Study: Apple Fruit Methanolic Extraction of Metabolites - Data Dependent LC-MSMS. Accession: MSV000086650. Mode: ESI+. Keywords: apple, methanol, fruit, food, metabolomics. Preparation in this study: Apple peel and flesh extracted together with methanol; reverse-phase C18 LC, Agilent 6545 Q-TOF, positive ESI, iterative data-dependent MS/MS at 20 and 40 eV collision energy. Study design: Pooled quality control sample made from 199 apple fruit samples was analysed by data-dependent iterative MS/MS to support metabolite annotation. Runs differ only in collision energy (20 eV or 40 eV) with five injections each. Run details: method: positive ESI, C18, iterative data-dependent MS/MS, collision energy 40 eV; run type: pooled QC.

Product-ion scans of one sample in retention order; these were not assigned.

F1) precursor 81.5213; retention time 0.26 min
m/z	rel. int. (%)
40.9891	3.4
41.9884	7.7
43.0196	23.3
49.9888	14.5
51.9857	27.7
56.9666	5.4
65.9657	100.0
